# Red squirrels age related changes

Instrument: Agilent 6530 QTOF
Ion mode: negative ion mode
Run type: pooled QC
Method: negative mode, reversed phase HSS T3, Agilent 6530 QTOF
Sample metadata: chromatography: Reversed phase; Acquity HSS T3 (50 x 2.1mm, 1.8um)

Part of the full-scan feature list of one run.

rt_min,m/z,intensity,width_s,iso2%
1.56,290.930,3.1e3,12,-
1.56,269.080,2.1e3,8,-
1.56,199.026,1.3e3,9,-
1.57,73.030,5.6e3,5,-
1.57,292.926,2.9e3,9,-
1.57,231.047,2.1e3,6,-
1.57,257.958,1.8e3,3,-
1.57,389.184,1.7e3,6,-
1.57,256.115,5.6e3,10,-
1.57,389.187,1.7e3,5,-
1.57,139.016,1.6e3,10,-
1.57,318.079,1.4e3,5,-
1.57,324.097,1.3e3,9,-
1.58,160.998,7.0e3,11,-
1.58,239.021,2.0e3,9,-
1.58,253.091,1.6e3,8,-
1.59,164.835,4.9e3,28,-
1.60,115.039,1.9e3,8,-
1.60,204.085,1.8e3,7,-
1.61,174.077,3.1e3,10,-
1.61,163.055,1.3e3,16,-
1.62,133.049,3.4e3,8,-
1.62,359.099,2.7e3,5,-
1.62,143.035,1.7e3,7,-
1.63,172.059,1.9e3,6,-
1.63,165.033,1.7e3,6,-
1.64,265.044,3.3e3,12,-
1.64,188.047,3.0e3,11,-
1.64,283.159,2.8e3,10,-
1.64,361.108,1.4e3,8,-
1.65,205.036,9.6e3,9,-
1.65,147.064,6.6e3,14,-
1.65,217.030,5.6e3,10,-
1.65,255.959,3.2e3,10,-
1.65,266.056,1.9e3,7,-
1.65,175.061,1.8e3,11,-
1.65,250.038,1.7e3,8,-
1.65,310.147,1.6e3,10,-
1.65,462.241,1.4e3,4,-
1.65,265.988,1.3e3,9,-
1.66,263.044,7.7e3,12,-
1.66,159.029,2.5e3,10,-
1.66,257.956,2.2e3,7,-
1.66,145.051,2.2e3,8,-
1.66,420.148,1.7e3,10,-
1.66,283.098,1.7e3,3,-
1.66,260.045,1.6e3,6,-
1.67,165.038,1.9e3,4,-
1.67,229.068,2.6e3,4,-
1.67,183.034,1.4e3,9,-
1.68,244.044,2.1e3,4,-
1.68,357.101,1.4e3,6,-
1.72,195.810,4.1e3,24,-
1.73,197.807,5.0e3,24,-
1.73,259.816,2.1e3,35,-
1.74,187.027,1.7e3,23,-
1.74,157.012,1.6e3,18,-
1.75,255.822,5.2e3,47,-
1.75,227.904,2.6e3,10,-
1.76,197.052,2.6e3,7,-
1.76,128.053,2.1e3,10,-
1.77,257.819,5.5e3,47,-
1.77,273.072,3.4e3,7,13
1.77,227.066,1.7e3,6,-
1.77,205.839,1.3e3,11,-
1.77,219.078,1.7e3,5,-
1.77,967.010,1.3e3,4,-
1.81,229.901,1.9e3,9,-
1.83,371.121,7.9e3,7,-
1.83,302.067,1.8e3,7,-
1.84,393.102,5.0e3,10,-
1.84,219.076,1.9e3,11,-
1.85,312.095,1.9e3,9,-
1.85,475.163,1.3e3,6,-
1.87,203.055,2.2e3,7,-
1.87,410.132,1.3e3,6,-
1.89,292.140,1.6e3,12,-
1.89,326.035,1.5e3,12,-
1.89,393.016,1.3e3,6,-
1.90,550.166,3.5e3,4,-
1.90,403.046,2.6e3,11,-
1.90,586.143,2.0e3,4,-
1.90,318.062,1.5e3,9,-
1.90,573.128,1.5e3,5,-
1.91,593.113,6.0e3,5,40
1.91,282.084,6.0e3,6,-
1.91,825.218,4.8e3,4,15
1.91,327.030,3.5e3,10,-
1.91,135.031,3.1e3,7,-
1.91,357.101,3.1e3,8,-
1.91,571.131,2.7e3,4,-
1.91,625.121,2.7e3,5,-
1.91,397.032,2.5e3,6,-
1.91,427.915,2.4e3,7,93
1.91,655.104,2.2e3,5,-
1.91,391.939,1.8e3,7,-
1.91,268.220,1.6e3,7,-
1.91,619.103,1.5e3,5,-
1.91,572.142,1.4e3,4,-
1.91,617.091,1.3e3,8,-
1.91,428.127,1.3e3,7,-
1.92,387.022,7.8e3,14,-
1.92,615.094,3.6e3,6,-
1.92,847.200,3.0e3,4,12
1.92,379.085,2.0e3,14,-
1.92,677.086,1.6e3,8,26
1.92,205.035,1.4e3,8,-
1.92,129.019,3.6e3,8,-
1.93,197.056,2.9e3,10,-
1.94,160.045,3.7e3,7,-
1.96,195.810,2.8e3,19,-
1.97,197.807,3.4e3,20,-
1.97,213.889,1.4e3,16,-
1.97,207.050,1.3e3,12,-
1.98,324.073,2.1e3,4,-
2.00,157.013,1.7e3,18,-
2.03,190.928,2.0e3,34,-
2.04,207.836,2.1e3,34,-
2.08,205.839,2.4e3,34,-
2.09,146.981,1.3e3,20,-
2.10,365.019,6.9e3,8,-
2.12,203.055,2.7e3,5,-
2.14,131.035,5.4e3,10,-
2.16,191.023,2.1e3,3,-
2.16,251.079,1.6e3,6,-
2.17,145.051,7.0e3,5,-
2.19,313.057,1.3e3,5,-
2.21,147.066,2.6e3,13,-
2.21,129.019,1.3e3,5,-
2.25,191.026,2.0e3,6,-
2.25,225.060,1.9e3,22,-
2.26,207.076,9.5e3,9,-
2.27,190.051,3.3e3,9,-
2.27,275.064,2.5e3,12,-
2.28,157.012,1.3e3,6,-
2.29,227.996,1.6e3,5,-
2.32,117.055,6.3e3,8,-
2.32,191.019,2.0e3,14,-
2.32,185.042,1.3e3,9,-
2.33,227.998,1.6e3,5,-
2.36,183.027,4.6e3,13,-
2.37,172.999,2.3e3,12,-
2.39,283.069,1.6e3,8,-
2.40,157.012,1.4e3,10,-
2.45,277.087,1.5e3,5,-
2.47,180.972,1.6e3,37,-
2.50,232.976,8.3e3,8,9
2.51,215.033,4.6e3,4,-
2.51,295.050,1.5e3,3,-
2.52,216.982,6.9e3,5,-
2.52,289.944,3.6e3,3,-
2.52,293.054,3.4e3,4,-
2.52,291.941,2.2e3,3,-
2.52,564.193,1.8e3,2,-
2.52,344.133,1.5e3,8,-
2.52,203.004,1.4e3,4,-
2.52,294.033,2.7e3,4,-
2.53,222.030,5.7e3,9,-
2.53,365.018,2.2e3,47,-
2.53,284.016,1.9e3,10,-
2.54,233.061,2.4e3,8,-
2.54,300.046,2.0e3,10,-
2.54,413.103,1.5e3,8,-
2.56,310.001,1.8e3,10,-
2.56,245.114,1.3e3,6,-
2.57,191.988,2.0e3,9,-
2.57,294.031,2.6e3,6,-
2.58,400.962,9.3e3,6,14
2.58,351.132,8.4e3,7,-
2.58,376.047,4.4e3,6,-
2.58,246.944,3.0e3,13,-
2.58,419.118,2.0e3,7,-
2.58,197.808,1.3e3,5,-
2.59,109.029,5.5e3,9,-
2.59,260.059,3.0e3,8,-
2.59,147.045,2.7e3,5,-
2.59,200.048,1.6e3,7,-
2.60,224.027,2.2e3,6,-
2.60,59.014,1.5e3,7,-
2.60,429.075,1.3e3,8,-
2.62,237.065,1.4e3,10,-
2.64,144.066,7.6e3,10,-
2.64,256.973,3.6e3,12,-
2.65,195.810,2.0e3,13,-
2.66,197.807,2.1e3,14,-
2.66,129.019,1.4e3,6,-
2.70,131.035,7.7e3,9,-
2.71,255.822,3.8e3,26,-
2.72,190.928,2.3e3,11,-
2.72,257.819,3.5e3,25,-
2.73,267.106,1.4e3,6,-
2.74,246.947,1.4e3,4,-
2.74,313.057,1.3e3,15,-
2.76,277.059,1.3e3,3,-
2.77,164.941,1.8e3,9,-
2.79,164.938,1.6e3,12,-
2.82,313.056,2.0e3,5,-
2.84,179.049,3.2e3,11,-
2.84,171.066,1.3e3,6,-
2.85,287.088,5.1e3,6,-
